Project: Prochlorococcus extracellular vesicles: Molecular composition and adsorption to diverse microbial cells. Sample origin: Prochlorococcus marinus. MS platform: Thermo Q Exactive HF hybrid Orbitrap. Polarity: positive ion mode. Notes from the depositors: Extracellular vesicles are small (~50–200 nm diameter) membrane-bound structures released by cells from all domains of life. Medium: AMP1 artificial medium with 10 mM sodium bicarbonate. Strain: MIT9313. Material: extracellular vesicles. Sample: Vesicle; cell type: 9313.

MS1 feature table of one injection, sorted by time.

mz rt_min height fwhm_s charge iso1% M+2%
96.081 19.41 4.3e4 127 - - -
241.155 19.41 4.2e4 88 - - -
249.185 19.41 4.0e4 33 - - -
339.345 19.44 4.6e4 104 - - -
438.905 19.44 3.8e4 4 - - -
246.038 19.46 4.1e4 18 - - -
139.050 19.46 3.8e4 12 - - -
187.098 19.49 4.6e4 77 - - -
142.119 19.51 4.5e4 33 - - -
83.015 19.51 3.9e4 16 - - -
184.037 19.52 8.4e4 323 - - -
520.877 19.52 5.1e4 6 - - -
484.901 19.52 4.2e4 14 - - -
541.877 19.54 5.4e4 179 - - -
678.760 19.54 4.4e4 17 - - -
141.014 19.54 4.0e4 7 - - -
197.103 19.57 3.9e4 12 - - -
153.113 19.57 3.7e4 6 - - -
89.035 19.58 4.2e4 25 - - -
126.077 19.62 7.9e4 12 - - -
128.093 19.62 6.8e4 117 - - -
225.196 19.62 3.8e4 8 - - -
146.118 19.63 3.8e4 36 - - -
165.077 19.67 6.9e4 24 - - -
154.005 19.67 3.9e4 7 - - -
122.097 19.67 3.7e4 7 - - -
113.046 19.68 4.1e4 35 - - -
158.027 19.72 4.2e4 32 - - -
183.088 19.75 4.4e4 13 - - -
86.084 19.78 4.9e4 15 - - -
104.090 19.78 4.2e4 10 - - -
278.972 19.79 4.2e4 30 - - -
140.015 19.79 4.0e4 30 - - -
515.840 19.81 1.2e5 209 - - -
126.077 19.81 5.8e4 13 - - -
437.909 19.82 5.4e4 217 - - -
520.878 19.82 4.6e4 23 - - -
621.806 19.87 4.5e4 72 - - -
115.059 19.89 6.3e4 178 - - -
164.930 19.89 4.3e4 24 - - -
328.978 19.91 4.2e4 26 - - -
698.745 19.91 4.1e4 11 - - -
202.180 19.92 3.7e4 24 - - -
598.828 19.94 6.7e4 163 - - -
277.968 19.94 4.4e4 8 - - -
797.710 19.94 4.1e4 6 - - -
677.764 19.95 4.1e4 24 - - -
714.710 19.95 4.0e4 5 - - -
506.899 19.97 3.9e4 7 - - -
105.074 19.98 4.1e4 10 - - -
798.706 20.01 4.9e4 10 - - -
678.761 20.01 4.7e4 9 - - -
447.347 20.01 3.8e4 15 - - -
169.109 20.03 5.0e4 139 - - -
86.084 20.05 4.0e4 9 - - -
142.086 20.05 3.8e4 8 - - -
717.775 20.06 5.4e4 38 - - -
464.894 20.06 4.3e4 22 - - -
338.890 20.06 3.9e4 20 - - -
436.908 20.08 2.4e5 244 - - -
478.882 20.08 1.7e5 164 - - -
542.876 20.08 5.0e4 122 - - -
159.113 20.09 4.1e4 11 - - -
423.929 20.09 3.9e4 11 - - -
313.143 20.11 5.4e4 164 - - -
169.097 20.11 4.2e4 82 - - -
167.062 20.13 4.4e4 26 - - -
494.859 20.13 3.9e4 14 - - -
271.283 20.17 4.1e4 65 - - -
501.861 20.19 8.6e4 195 - - -
139.050 20.19 4.1e4 39 - - -
169.046 20.20 8.4e4 425 - - -
174.087 20.20 4.0e4 9 - - -
599.826 20.22 7.6e4 166 - - -
118.065 20.24 4.0e5 262 - - -
112.062 20.24 7.4e4 22 - - -
172.153 20.24 4.0e4 56 - - -
181.041 20.24 3.7e4 30 - - -
212.074 20.25 5.7e4 18 - - -
142.122 20.25 4.1e4 19 - - -
377.960 20.27 4.5e4 41 - - -
299.950 20.27 4.1e4 35 - - -
613.805 20.28 7.0e4 145 - - -
153.102 20.28 5.1e4 132 - - -
698.744 20.28 4.4e4 17 - - -
215.093 20.30 1.9e5 46 - - -
161.082 20.30 9.2e4 434 - - -
678.762 20.30 3.9e4 14 - - -
597.827 20.31 1.5e5 203 - - -
232.119 20.31 4.9e4 46 - - -
236.128 20.33 4.8e4 18 - - -
142.123 20.33 4.0e4 34 - - -
85.040 20.34 1.2e5 770 - - -
142.086 20.34 4.1e4 11 - - -
339.345 20.34 3.9e4 18 - - -
165.071 20.36 4.4e5 217 - - -
86.084 20.36 4.5e4 23 - - -
156.113 20.36 4.1e4 8 - - -
158.097 20.38 3.9e4 35 - - -
379.905 20.39 4.0e4 33 - - -
812.686 20.41 5.7e4 191 - - -
733.753 20.41 4.6e4 47 - - -
245.186 20.41 4.1e4 85 - - -
111.067 20.42 3.3e5 421 - - -
798.709 20.42 4.2e4 40 - - -
538.164 20.42 4.0e4 39 - - -
392.288 20.44 4.6e4 8 - - -
95.050 20.44 4.1e4 46 - - -
198.185 20.45 7.2e4 218 - - -
190.050 20.45 4.0e4 51 - - -
127.062 20.47 2.2e5 771 - - -
790.709 20.47 6.8e4 168 - - -
243.288 20.47 4.7e4 11 - - -
100.059 20.47 3.9e4 13 - - -
102.092 20.49 7.7e4 564 - - -
162.103 20.50 5.4e4 47 - - -
225.196 20.50 3.9e4 10 - - -
332.885 20.50 3.7e4 22 - - -
206.008 20.52 3.7e4 18 - - -
177.958 20.57 5.5e4 237 - - -
497.867 20.57 5.0e4 123 - - -
147.113 20.57 4.4e4 46 - - -
500.864 20.60 9.4e4 209 - - -
142.119 20.60 4.7e4 8 - - -
175.098 20.61 1.3e5 720 - - -
698.745 20.61 4.3e4 8 - - -
874.703 20.61 3.9e4 18 - - -
444.910 20.61 3.9e4 23 - - -
392.288 20.61 3.9e4 14 - - -
733.753 20.61 3.7e4 17 - - -
479.878 20.63 1.7e5 175 - - -
146.081 20.63 3.8e4 23 - - -
477.881 20.64 5.4e5 180 - - -
157.028 20.64 1.6e5 426 - - -
774.732 20.64 1.1e5 159 - - -
655.782 20.64 4.1e4 68 - - -
128.107 20.66 4.0e4 9 - - -
654.786 20.69 1.4e5 162 - - -
717.775 20.69 4.1e4 16 - - -
202.109 20.71 1.0e5 296 - - -
456.841 20.71 9.4e4 139 - - -
695.804 20.71 6.4e4 150 - - -
113.046 20.71 4.0e4 18 - - -
159.066 20.72 4.1e4 14 - - -
339.345 20.77 4.0e4 16 - - -
221.023 20.77 3.9e4 41 - - -
222.018 20.78 7.0e4 220 - - -
86.084 20.78 5.2e4 8 - - -
163.123 20.78 4.1e4 61 - - -
753.756 20.80 4.1e4 47 - - -
176.093 20.82 3.4e5 437 1 10 -
678.762 20.82 5.0e4 57 - - -
187.126 20.82 4.0e4 29 - - -
558.810 20.83 9.1e4 159 - - -
332.885 20.83 4.2e4 26 - - -
146.081 20.85 3.8e4 10 - - -
126.074 20.86 3.7e4 8 - - -
112.051 20.88 2.8e5 394 - - -
130.098 20.88 2.4e5 4 - - -
127.050 20.88 2.3e5 63 - - -
168.113 20.88 2.2e5 4 - - -
153.113 20.88 1.9e5 6 - - -
129.066 20.88 1.8e5 340 - - -
184.108 20.88 1.7e5 4 - - -
129.102 20.88 1.6e5 7 - - -
155.081 20.88 1.6e5 31 - - -
148.087 20.88 1.5e5 437 - - -
146.092 20.88 1.5e5 4 - - -
157.108 20.88 1.5e5 7 - - -
169.108 20.88 1.4e5 6 - - -
158.093 20.88 1.2e5 172 - - -
157.097 20.88 1.1e5 5 - - -
128.071 20.88 1.1e5 10 - - -
113.108 20.88 1.0e5 7 - - -
132.077 20.88 9.5e4 8 - - -
100.040 20.88 7.4e4 218 - - -
101.108 20.88 7.0e4 11 - - -
207.124 20.88 6.8e4 13 - - -
239.149 20.88 6.5e4 7 - - -
171.088 20.88 6.2e4 251 - - -
196.108 20.88 5.9e4 17 - - -
178.109 20.88 5.2e4 152 - - -
174.087 20.88 5.1e4 12 - - -
189.114 20.88 5.1e4 525 - - -
209.103 20.88 5.0e4 22 - - -
206.104 20.88 4.3e4 11 - - -
180.077 20.88 4.2e4 8 - - -
202.180 20.88 4.2e4 140 - - -
118.061 20.88 3.9e4 11 - - -
521.844 20.89 4.1e4 12 - - -
557.813 20.91 8.5e4 162 - - -
142.119 20.91 3.8e4 20 - - -
103.132 20.91 3.7e4 13 - - -
172.072 20.93 5.0e4 90 - - -
133.061 20.93 4.4e4 50 - - -
140.015 20.93 4.1e4 13 - - -
872.707 20.96 5.8e4 149 - - -
105.074 20.97 3.7e4 13 - - -
275.935 20.99 1.2e5 194 - - -
261.014 21.00 6.6e4 158 - - -
147.113 21.00 4.0e4 8 - - -
210.072 21.00 3.8e4 10 - - -
96.081 21.05 4.6e4 135 - - -
142.123 21.05 4.3e4 22 - - -
96.056 21.08 2.1e5 437 - - -
96.045 21.10 1.7e5 632 - - -
122.097 21.10 3.9e4 26 - - -
206.008 21.11 3.8e4 42 - - -
114.103 21.13 2.4e5 6 - - -
115.051 21.13 1.3e5 278 - - -
91.051 21.13 9.2e4 299 - - -
241.155 21.13 5.8e4 128 - - -
119.090 21.15 3.6e5 774 - - -
158.027 21.15 5.4e4 82 - - -
336.894 21.15 4.9e4 84 - - -
339.345 21.16 4.2e4 19 - - -
100.076 21.18 2.3e5 574 - - -
218.931 21.18 4.4e4 84 - - -
538.164 21.18 4.4e4 24 - - -
210.059 21.19 7.0e4 136 - - -
139.050 21.19 4.7e4 123 - - -
137.090 21.22 3.9e4 25 - - -
656.779 21.24 5.0e4 110 - - -
172.133 21.24 4.3e4 78 - - -
125.071 21.26 5.5e5 445 - - -
145.097 21.26 5.3e5 4 - - -
117.066 21.26 4.3e5 175 - - -
87.092 21.26 4.2e5 5 - - -
154.098 21.26 3.9e5 191 - - -
114.067 21.26 3.7e5 439 - - -
128.082 21.26 3.4e5 395 - - -
141.066 21.26 3.3e5 14 - - -
149.082 21.26 3.0e5 445 - - -
109.076 21.26 2.9e5 184 - - -
151.098 21.26 2.7e5 435 - - -
131.082 21.26 2.6e5 5 - - -
130.098 21.26 2.6e5 4 - - -
142.098 21.26 2.6e5 140 - - -
115.087 21.26 2.5e5 65 - - -
146.980 21.26 2.5e5 157 - - -
143.082 21.26 2.5e5 8 - - -
156.077 21.26 2.4e5 251 - - -
166.098 21.26 2.3e5 438 - - -
163.098 21.26 2.3e5 437 - - -
170.093 21.26 2.3e5 33 - - -
136.062 21.26 2.3e5 241 - - -
153.113 21.26 2.3e5 4 - - -
179.093 21.26 2.0e5 306 - - -
167.093 21.26 1.9e5 207 - - -
184.108 21.26 1.6e5 5 - - -
173.082 21.26 1.5e5 7 - - -
157.108 21.26 1.5e5 6 - - -
146.092 21.26 1.4e5 4 - - -
155.093 21.26 1.4e5 193 - - -
129.102 21.26 1.4e5 4 - - -
181.109 21.26 1.3e5 178 - - -
193.109 21.26 1.3e5 240 - - -
168.077 21.26 1.2e5 293 - - -
156.113 21.26 1.2e5 5 - - -
182.092 21.26 1.1e5 184 - - -
150.066 21.26 1.0e5 300 - - -
191.093 21.26 9.7e4 155 - - -
123.075 21.26 9.6e4 214 - - -
165.077 21.26 9.6e4 195 - - -
197.103 21.26 9.6e4 5 - - -
154.061 21.26 9.4e4 240 - - -
113.108 21.26 9.2e4 7 - - -
169.097 21.26 8.8e4 9 - - -
164.930 21.26 8.2e4 10 - - -
180.113 21.26 7.7e4 137 - - -
195.088 21.26 7.5e4 151 - - -
117.103 21.26 7.5e4 43 - - -
155.129 21.26 7.1e4 22 - - -
196.108 21.26 7.1e4 7 - - -
177.077 21.26 7.1e4 177 - - -
187.098 21.26 7.0e4 47 - - -
169.072 21.26 7.0e4 196 - - -
209.103 21.26 6.9e4 31 - - -
207.124 21.26 6.9e4 9 - - -
206.104 21.26 6.8e4 20 - - -
102.055 21.26 6.3e4 212 - - -
155.118 21.26 6.1e4 251 - - -
118.062 21.26 5.8e4 29 - - -
127.098 21.26 5.7e4 11 - - -
123.092 21.26 5.6e4 567 - - -
133.061 21.26 5.1e4 85 - - -
232.119 21.26 5.0e4 95 - - -
153.066 21.26 5.0e4 241 - - -
170.118 21.26 4.9e4 13 - - -
194.093 21.26 4.7e4 25 - - -
162.103 21.26 4.5e4 100 - - -
146.118 21.26 4.5e4 98 - - -
144.102 21.26 4.4e4 93 - - -
147.113 21.26 4.2e4 37 - - -
252.144 21.26 4.2e4 24 - - -
176.082 21.26 4.0e4 14 - - -
180.077 21.26 3.9e4 31 - - -
167.082 21.26 3.8e4 39 - - -
205.109 21.27 6.2e4 30 - - -
353.936 21.27 5.4e4 50 - - -
798.709 21.27 4.0e4 14 - - -
460.846 21.27 3.9e4 18 - - -
187.126 21.29 4.7e4 49 - - -
194.104 21.30 6.8e4 210 - - -
158.097 21.30 4.2e4 38 - - -
167.061 21.30 4.0e4 37 - - -
126.075 21.30 3.8e4 23 - - -
556.811 21.32 2.9e5 167 - - -
87.067 21.32 7.3e4 305 - - -
711.781 21.32 6.0e4 155 - - -
212.165 21.32 4.9e4 175 - - -
86.080 21.32 4.5e4 14 - - -
655.784 21.32 3.9e4 19 - - -
225.196 21.32 3.7e4 9 - - -
768.734 21.33 7.6e4 147 - - -
150.077 21.33 7.4e4 364 - - -
496.833 21.33 4.4e4 16 - - -
227.018 21.33 4.2e4 10 - - -
284.988 21.33 4.0e4 8 - - -
632.820 21.35 7.2e4 134 - - -
753.755 21.35 5.0e4 72 - - -
775.732 21.37 5.1e4 157 - - -
392.288 21.37 4.5e4 22 - - -
894.683 21.37 4.3e4 7 - - -
271.283 21.37 3.8e4 7 - - -
338.890 21.40 3.8e4 16 - - -
134.071 21.41 1.8e5 437 - - -
164.093 21.41 9.2e4 55 - - -
796.713 21.41 8.1e4 179 - - -
123.067 21.43 4.0e5 431 - - -
149.023 21.43 9.7e4 200 - - -
183.088 21.43 6.4e4 104 - - -
874.703 21.43 3.7e4 15 - - -
114.103 21.44 2.7e5 5 - - -
141.077 21.44 1.3e5 303 - - -
98.061 21.44 9.4e4 354 - - -
196.108 21.44 4.9e4 13 - - -
142.120 21.44 4.5e4 18 - - -
207.124 21.44 3.8e4 25 - - -
90.056 21.48 6.7e4 314 - - -
318.994 21.48 6.2e4 204 - - -
107.061 21.48 4.8e4 126 - - -
159.113 21.48 3.9e4 18 - - -
128.118 21.49 1.7e5 9 - - -
127.070 21.49 3.8e4 17 - - -
111.079 21.51 4.5e4 21 - - -
135.077 21.51 3.9e4 11 - - -
98.080 21.52 7.4e4 297 - - -
341.965 21.54 4.4e4 58 - - -
86.080 21.54 4.1e4 6 - - -
137.090 21.54 4.1e4 83 - - -
142.086 21.54 4.1e4 48 - - -
535.831 21.55 1.4e5 148 - - -
140.011 21.55 3.8e4 15 - - -
104.090 21.57 4.9e4 33 - - -
381.913 21.59 1.0e5 208 - - -
494.859 21.59 4.8e4 42 - - -
332.885 21.59 4.4e4 22 - - -
626.815 21.59 4.3e4 22 - - -
752.753 21.60 1.2e5 126 - - -
528.839 21.60 9.5e4 109 - - -
648.785 21.60 8.4e4 122 - - -
850.736 21.60 4.5e4 110 - - -
358.935 21.62 2.9e5 179 - - -
359.931 21.62 2.7e5 169 - - -
430.862 21.62 2.4e5 139 - - -
316.907 21.62 1.3e5 151 - - -
754.753 21.62 6.9e4 144 - - -
218.931 21.62 4.5e4 53 - - -
356.280 21.63 4.9e4 175 - - -
207.073 21.63 3.8e4 17 - - -
246.038 21.65 4.8e4 149 - - -
180.061 21.66 7.2e4 397 - - -
234.957 21.66 5.0e4 57 - - -
172.072 21.66 5.0e4 8 - - -
167.082 21.66 4.5e4 20 - - -
271.283 21.66 3.8e4 27 - - -
158.027 21.68 4.8e4 4 - - -
828.767 21.68 4.1e4 24 - - -
236.128 21.71 4.3e4 15 - - -
888.685 21.71 3.7e4 80 - - -
115.059 21.73 5.4e4 136 - - -
196.108 21.73 4.1e4 7 - - -
316.961 21.74 5.4e5 191 - - -
512.862 21.74 1.2e5 93 - - -
338.890 21.74 4.1e4 53 - - -
534.830 21.76 4.8e5 147 - - -
373.912 21.76 4.0e5 176 - - -
416.881 21.76 2.5e5 138 - - -
493.858 21.76 2.2e5 180 1 18 -
550.806 21.76 1.6e5 152 - - -
776.729 21.76 6.6e4 161 - - -
194.085 21.76 5.0e4 360 - - -
746.764 21.76 4.2e4 58 - - -
377.960 21.76 4.0e4 23 - - -
259.957 21.77 1.9e5 176 - - -
236.995 21.77 7.8e4 177 - - -
504.900 21.77 4.1e4 42 - - -
415.885 21.79 2.5e5 143 - - -
610.838 21.79 5.5e4 82 - - -
